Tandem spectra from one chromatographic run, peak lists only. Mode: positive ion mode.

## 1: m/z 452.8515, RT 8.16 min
451.339|470  450.396|355  450.327|572  435.356|405  434.328|369  422.344|391  358.226|427  321.856|405  313.315|449  249.949|449  240.822|376  240.174|355  239.150|398  231.196|456  217.193|376  186.124|463  175.130|543  175.034|420  173.154|999  169.096|355  137.114|376  118.974|384  117.090|586  115.131|500  115.113|775  115.071|355  90.978|376  81.030|470

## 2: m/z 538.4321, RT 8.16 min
538.429|826  535.360|291  535.312|322  532.404|440  531.891|999  521.371|433  499.322|299  495.195|291  468.190|354  433.314|425  397.291|433  320.217|307  308.949|346  284.226|440  283.185|433  269.867|370  265.185|440  258.264|409  238.879|488  216.924|283  215.167|440  209.116|354  184.889|283  139.111|370  133.092|480  127.114|299  115.097|417  89.056|480

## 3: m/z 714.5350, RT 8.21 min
714.537|999  712.597|288  712.557|269  712.496|288  637.732|263  622.775|256  590.410|269  525.391|288  523.402|256  504.367|275  379.272|269  339.209|314  303.307|327  303.207|301  296.138|327  283.261|346  281.247|314  272.275|301  254.219|275  234.892|263  227.127|250  217.111|346  184.076|256  174.831|410  151.116|410  137.137|301  99.045|327  89.060|269

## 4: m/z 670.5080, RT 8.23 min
670.509|999  668.984|330  668.478|481  660.492|314  659.464|272  609.472|371  564.392|298  441.320|361  414.301|288  377.161|256  333.162|267  331.219|319  329.219|288  317.013|314  283.265|256  277.218|251  255.228|314  210.060|261  186.124|272  173.103|419  135.105|282  133.082|261  126.103|251  117.099|288  105.055|267  101.094|251  97.102|314  91.063|330

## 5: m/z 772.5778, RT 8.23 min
772.586|999  770.585|150  769.601|248  752.511|159  733.373|165  719.544|174  704.458|153  693.437|162  675.944|165  598.465|162  597.412|203  556.617|147  488.383|189  394.328|153  333.209|183  312.151|180  310.831|162  282.833|141  257.258|153  249.104|162  243.169|174  213.221|150  211.240|147  205.131|183  140.062|147  131.117|171  117.063|141  89.062|150

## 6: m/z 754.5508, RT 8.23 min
752.065|632  751.581|619  502.832|413  449.236|533  443.310|386  417.215|393  365.307|453  307.741|420  298.741|373  280.901|446  272.699|380  269.719|399  255.241|420  245.147|486  234.177|433  233.180|453  231.193|373  227.241|453  212.174|373  201.114|606  173.152|999  159.137|420  157.107|366  155.108|426  145.123|373  115.115|433  101.097|772  80.945|479

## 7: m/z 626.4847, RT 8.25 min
626.485|999  623.465|127  612.430|114  610.474|122  605.474|102  604.853|110  589.454|102  581.462|172  555.248|120  422.380|110  390.752|123  335.758|110  325.213|112  307.159|118  287.179|133  258.820|108  244.190|131  235.185|116  218.919|143  215.136|127  199.136|112  175.102|149  162.087|100  139.153|120  135.087|123  133.086|108  127.148|98  117.063|104

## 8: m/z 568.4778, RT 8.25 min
568.485|999  565.370|458  552.394|437  551.458|500  551.255|500  534.438|437  460.279|603  451.738|541  431.185|437  376.860|437  375.184|666  313.268|603  280.168|468  268.272|572  231.169|749  229.199|718  225.262|603  225.107|583  207.200|541  167.103|749  166.144|562  162.128|614  151.111|770  139.111|458  134.088|541  133.086|666  97.100|479  81.031|770

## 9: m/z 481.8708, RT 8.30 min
463.405|139  445.327|132  438.365|95  367.268|133  365.286|124  357.278|96  347.276|130  291.218|171  270.223|111  242.850|96  234.177|93  233.173|259  232.189|95  231.194|387  185.134|195  175.159|202  175.134|418  174.157|132  173.153|999  145.126|115  137.109|93  118.119|127  117.094|779  115.112|615  108.086|99  101.095|157  85.100|92  81.032|155

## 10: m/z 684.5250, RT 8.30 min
684.525|999  665.461|113  648.511|87  615.420|83  611.349|93  547.988|85  519.366|104  498.163|94  460.710|81  453.235|83  407.150|77  406.296|87  399.230|96  385.192|87  375.311|85  365.900|115  321.264|83  257.233|85  236.996|94  219.125|113  209.188|91  171.105|98  164.022|142  140.072|130  133.088|123  125.130|110  117.089|89  87.045|142

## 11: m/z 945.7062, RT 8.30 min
945.707|125  943.761|116  788.995|118  523.390|123  485.352|114  361.234|112  347.276|299  307.240|154  291.216|277  289.241|218  279.806|129  273.205|143  249.209|112  233.178|138  231.241|140  231.197|488  227.205|118  189.171|147  177.149|149  175.130|160  174.160|114  173.154|615  159.140|111  151.113|118  118.093|111  117.090|390  115.112|999  99.082|140

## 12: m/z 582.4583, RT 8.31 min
582.462|999  580.440|262  566.439|238  533.189|280  516.620|256  445.250|262  434.705|244  421.358|280  409.154|244  396.360|238  383.306|262  355.191|291  349.271|256  335.241|232  313.744|285  284.263|280  246.229|297  215.144|321  205.114|232  197.116|428  169.215|380  133.112|309  133.083|303  127.148|285  113.063|380  109.107|375  102.067|380  101.069|256

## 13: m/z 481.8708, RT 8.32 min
424.329|88  405.332|90  387.274|111  369.259|100  335.183|86  307.245|111  292.217|97  289.237|90  269.724|125  251.187|113  249.205|119  233.173|213  232.200|126  231.194|339  214.153|207  193.144|164  192.166|87  185.136|119  177.152|86  175.132|251  174.154|121  173.154|999  118.095|143  117.092|736  116.117|169  115.112|795  101.097|189  99.081|99

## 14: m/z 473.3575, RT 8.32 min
471.257|199  457.370|234  439.363|199  424.282|212  419.333|221  354.177|252  327.321|279  309.214|199  252.229|230  234.177|327  233.176|358  232.834|318  231.199|274  215.179|217  211.153|354  175.133|999  173.154|469  173.134|203  167.104|208  166.126|261  160.119|283  133.105|261  118.092|203  117.093|712  116.116|243  115.112|513  101.097|230  78.883|314

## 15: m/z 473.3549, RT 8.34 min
471.357|248  435.377|184  425.323|209  303.806|196  291.223|196  284.806|218  270.870|192  242.850|248  233.179|452  231.186|205  228.204|222  211.133|188  202.118|192  189.163|265  178.148|188  177.125|188  174.164|265  173.152|431  141.158|230  140.069|256  134.997|230  118.093|222  117.092|999  115.112|265  113.139|312  101.063|192  97.098|201  87.051|235

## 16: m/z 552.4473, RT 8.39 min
552.445|857  550.635|166  536.999|160  534.471|148  527.987|375  493.427|179  492.421|133  465.244|151  451.210|194  385.356|133  343.323|179  326.193|154  325.186|209  298.339|182  290.880|133  283.185|154  255.120|185  241.201|188  211.183|145  201.111|182  195.154|157  194.006|203  177.120|142  176.132|157  157.090|185  117.962|179  88.055|148  87.045|999

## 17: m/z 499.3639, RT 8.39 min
499.367|999  499.361|270  497.340|344  496.385|360  496.352|322  490.455|233  466.403|233  466.358|360  465.352|978  463.385|248  461.350|206  440.244|217  434.419|206  427.252|254  360.759|222  296.864|211  257.239|227  227.131|264  221.140|233  191.101|285  168.038|328  167.106|211  162.908|296  161.114|259  145.104|375  135.004|211  109.106|523  80.948|322

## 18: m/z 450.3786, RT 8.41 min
450.378|394  438.310|293  434.402|207  433.354|227  415.350|232  410.921|298  408.342|247  407.357|303  406.384|267  406.356|338  405.967|247  405.360|999  284.910|222  264.864|202  245.023|222  239.149|187  223.121|429  221.915|197  195.130|838  177.107|192  151.035|247  151.013|379  145.104|247  133.084|247  113.130|368  90.063|389  89.058|237  80.950|217

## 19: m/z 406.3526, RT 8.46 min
406.357|275  392.349|412  391.338|351  389.334|610  370.317|191  361.310|198  335.147|366  271.181|336  270.190|374  269.237|343  236.152|374  185.049|427  180.093|381  179.089|999  178.980|412  167.065|313  151.094|397  149.063|564  129.106|534  125.030|359  121.067|762  103.035|511  95.083|359

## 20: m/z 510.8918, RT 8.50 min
510.893|73  509.333|52  483.365|54  465.344|57  464.369|53  445.313|66  347.281|92  291.214|176  289.240|155  251.181|76  249.207|92  235.184|62  233.174|181  231.196|109  231.161|56  214.156|188  203.161|87  191.165|52  185.133|57  175.132|388  173.153|757  118.095|65  117.090|475  116.115|72  115.112|999  115.076|99  101.096|123  81.031|80

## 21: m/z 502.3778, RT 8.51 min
499.396|616  467.372|185  457.396|205  451.391|195  422.985|168  336.337|168  327.292|181  313.268|161  311.294|342  306.974|219  295.260|192  284.812|178  233.180|202  208.197|212  208.100|175  177.152|185  175.132|472  174.167|164  173.156|274  173.121|243  145.128|301  123.125|219  118.106|209  117.091|581  115.130|236  115.112|999  80.948|215  77.061|198

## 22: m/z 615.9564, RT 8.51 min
613.453|686  607.434|908  606.941|565  541.381|626  534.847|605  532.101|504  490.137|757  449.318|999  437.382|535  410.876|504  384.185|676  336.771|787  329.237|494  282.191|646  276.146|585  255.228|515  227.145|555  222.155|484  205.139|484  190.916|484  177.112|737  173.836|596  168.102|666  166.088|717  143.973|686  118.100|747  117.091|676  76.075|666

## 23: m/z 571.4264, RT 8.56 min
571.426|495  568.453|739  565.380|513  563.458|521  562.918|634  556.514|617  554.406|513  540.915|504  513.377|643  439.276|478  437.279|513  428.255|808  421.237|487  411.365|478  399.811|521  333.184|513  327.307|469  294.710|530  273.987|521  271.250|556  266.170|556  252.744|469  241.026|643  227.185|652  209.188|469  183.126|478  138.931|617  133.084|999

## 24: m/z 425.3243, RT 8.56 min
425.325|999  423.320|78  422.805|66  407.379|57  407.327|75  395.229|82  349.747|75  326.290|60  285.252|92  277.119|86  273.106|111  269.230|67  245.219|70  243.206|78  225.038|64  220.180|57  215.176|59  209.079|66  205.199|67  189.776|67  184.895|86  176.148|64  163.150|64  155.083|95  121.102|78  109.111|98  104.008|82  95.087|82

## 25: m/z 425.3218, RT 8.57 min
425.321|999  423.304|168  408.756|168  408.371|148  407.367|142  348.826|145  337.286|151  329.277|135  324.332|161  313.248|168  311.270|139  269.230|145  260.248|184  257.223|187  217.199|142  206.203|161  205.194|155  193.165|132  189.160|161  187.142|139  184.889|164  181.015|132  165.090|145  164.157|187  161.142|184  137.130|216  111.116|168  109.097|145

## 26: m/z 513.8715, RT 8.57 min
488.336|142  475.419|160  386.320|135  354.103|137  311.224|236  299.735|137  290.230|140  272.702|151  272.197|137  270.220|140  261.716|181  243.176|227  233.175|227  232.195|151  231.197|500  214.156|617  185.135|312  175.170|135  175.134|488  173.153|999  173.118|172  159.136|170  155.110|149  118.076|165  116.116|199  115.111|667  101.094|268  99.079|151

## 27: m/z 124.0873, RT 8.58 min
124.087|999  85.322|74

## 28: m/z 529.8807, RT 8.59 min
529.881|966  528.364|583  527.395|572  527.325|400  521.372|827  520.402|694  519.890|377  519.391|439  518.888|799  511.901|477  498.376|366  419.224|377  395.217|660  394.246|405  384.229|355  334.274|344  298.673|427  298.168|539  288.877|405  252.160|439  232.131|344  177.114|344  133.088|705  125.083|350  115.116|361  90.976|394  89.077|461  89.061|999

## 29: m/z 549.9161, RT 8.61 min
548.352|571  547.413|437  531.341|453  521.884|495  462.385|479  423.390|588  414.310|437  365.293|453  353.277|470  331.221|579  307.246|470  299.239|462  261.199|554  243.172|462  231.193|529  214.172|688  209.223|445  186.124|453  185.133|537  182.897|663  175.134|999  173.156|932  166.090|672  161.021|453  144.074|487  117.096|487  115.113|756  76.079|512

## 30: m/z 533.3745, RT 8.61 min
533.373|999  531.873|535  531.371|585  499.384|424  497.392|353  495.376|515  469.417|424  418.846|393  409.287|525  401.128|373  398.846|575  367.107|545  347.312|424  339.290|505  293.204|636  289.171|595  285.242|676  283.181|505  269.279|434  255.225|494  238.959|898  218.141|626  184.843|494  148.120|363  133.084|585  121.098|565  115.110|646  98.107|676

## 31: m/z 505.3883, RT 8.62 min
500.366|363  499.850|280  499.359|818  498.376|222  497.383|999  496.877|588  489.810|383  489.368|284  399.291|229  377.236|219  373.711|233  373.220|373  370.728|335  362.225|243  334.281|270  317.697|260  314.738|226  265.162|250  254.148|222  253.991|229  197.226|222  188.107|298  185.118|270  177.113|715  166.090|414  133.085|972  117.095|240  89.060|732

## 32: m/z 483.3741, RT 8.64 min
480.324|515  477.335|371  474.854|724  351.198|999  348.736|371  340.202|401  307.176|335  296.176|353  276.157|371  266.166|353  262.198|383  254.138|772  214.160|401  212.134|347  211.132|574  210.115|443  183.211|335  178.108|401  177.146|335  177.104|341  166.093|341  155.182|365  155.100|449  133.107|335  117.089|383  97.068|383  91.079|413  89.059|335

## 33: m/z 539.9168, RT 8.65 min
522.797|491  521.497|576  520.522|483  496.376|508  480.111|542  414.807|483  385.859|474  351.753|643  337.115|483  255.193|449  253.915|491  249.179|457  233.174|533  231.196|533  214.152|618  209.116|508  177.112|474  174.158|610  173.152|906  159.145|542  148.934|788  133.086|508  127.148|483  117.090|999  115.111|762  101.095|500  100.084|483  99.078|694

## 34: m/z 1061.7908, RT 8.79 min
1061.776|467  1059.754|337  1058.738|307  1013.266|260  984.142|284  948.071|272  924.259|479  910.494|254  799.584|260  576.690|284  522.420|355  438.393|260  434.825|378  399.254|248  349.260|331  347.275|272  319.151|284  300.802|248  249.204|396  231.192|396  191.164|367  184.889|360  173.171|367  173.152|999  159.140|284  151.108|248  118.093|307  101.093|402

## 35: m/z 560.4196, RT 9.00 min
558.382|456  557.898|393  525.392|356  443.308|350  356.778|362  351.134|362  350.267|325  348.279|325  289.244|325  249.223|362  246.897|319  233.181|343  231.193|356  227.193|518  226.951|387  185.143|450  175.132|662  174.159|425  173.152|381  157.117|331  156.157|437  155.066|343  118.091|350  117.091|999  115.112|680  103.045|375  99.114|325  81.036|425

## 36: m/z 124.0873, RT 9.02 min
124.087|999  117.091|129  114.892|131

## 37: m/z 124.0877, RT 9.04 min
124.087|999  81.177|161

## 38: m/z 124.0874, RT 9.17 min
124.088|999  124.039|213  123.216|36  123.093|133

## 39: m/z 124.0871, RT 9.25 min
124.088|999  94.856|119

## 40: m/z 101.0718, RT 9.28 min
101.070|999  100.086|292

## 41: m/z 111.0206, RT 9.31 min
109.003|119  106.015|999

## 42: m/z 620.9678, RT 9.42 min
620.963|722  618.509|277  618.450|400  518.343|240  484.849|247  437.008|270  291.155|228  285.292|318  284.913|228  281.704|292  281.197|228  272.705|262  272.200|277  269.720|266  241.200|258  233.172|404  231.198|344  227.210|243  214.153|292  203.162|243  175.136|225  173.154|505  157.137|314  133.084|288  117.093|449  115.111|999  101.097|397  94.107|307

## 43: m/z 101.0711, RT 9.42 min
101.071|999  83.138|358

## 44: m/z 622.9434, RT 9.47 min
622.943|999  621.021|361  620.491|440  504.868|344  425.290|327  356.786|604  330.743|406  292.707|361  278.720|327  272.197|384  233.172|356  231.192|457  226.954|361  214.153|350  212.183|372  203.163|344  200.170|327  189.130|372  185.156|547  174.149|339  173.151|350  158.967|322  157.125|333  117.090|553  117.054|344  115.112|564  111.082|322  87.045|316

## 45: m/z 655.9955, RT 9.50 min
563.424|229  485.348|220  350.261|212  347.277|232  299.256|220  298.737|200  291.216|297  289.237|282  272.233|212  272.198|311  270.217|370  269.721|332  249.206|209  243.177|288  233.175|796  231.194|599  214.153|452  185.129|317  176.136|197  175.135|423  174.148|203  173.153|999  118.091|200  117.093|514  116.116|323  115.111|829  115.075|326  81.033|194

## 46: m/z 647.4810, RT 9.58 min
645.491|372  644.946|396  636.864|349  525.865|431  481.262|355  430.327|337  402.247|455  392.345|384  328.264|337  326.372|485  282.252|343  270.219|384  267.199|360  255.230|455  233.176|573  232.196|367  218.190|378  213.108|367  191.164|343  186.895|514  185.132|343  175.134|686  174.156|355  173.152|999  133.084|402  117.091|656  115.111|349  87.043|337

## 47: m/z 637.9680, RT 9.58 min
637.966|923  635.496|481  627.477|688  603.524|481  577.483|650  577.445|631  566.316|481  531.744|500  503.903|528  429.279|471  379.788|603  361.850|500  291.192|584  272.195|547  269.713|509  256.242|471  255.222|575  251.069|698  243.172|999  241.235|509  214.155|528  203.168|622  200.863|471  175.138|773  173.154|500  159.135|509  117.091|575  115.112|641

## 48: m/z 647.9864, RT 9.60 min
644.528|329  545.363|351  485.348|340  445.309|340  357.057|351  356.773|390  327.764|483  326.301|357  299.191|373  281.248|335  270.220|763  269.716|357  233.172|626  232.183|351  203.164|384  200.173|351  192.158|357  191.167|395  175.135|533  174.155|911  173.153|450  173.014|324  158.133|445  121.076|379  118.097|604  117.094|906  115.113|999  100.118|346

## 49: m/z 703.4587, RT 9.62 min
701.532|138  690.980|114  689.497|85  686.942|105  684.968|98  674.550|84  672.118|84  671.458|224  670.961|322  670.459|417  670.276|95  669.966|674  669.465|999  669.073|90  668.467|138  662.252|100  651.410|111  362.233|108  330.237|90  324.905|134  296.858|82  269.717|109  238.950|85  203.928|101  198.869|93  192.080|121  177.115|195  140.070|80

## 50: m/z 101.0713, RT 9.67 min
101.074|999  92.798|43  77.821|174

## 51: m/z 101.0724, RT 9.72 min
101.073|999  89.191|280

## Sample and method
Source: Homo sapiens
Mass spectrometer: maXis
Sample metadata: material: skin swab, Arm; clinical group: healthy; time: week 5.5; treatment: common beauty products applied; method: C18 positive ESI, maXis Q-TOF
Data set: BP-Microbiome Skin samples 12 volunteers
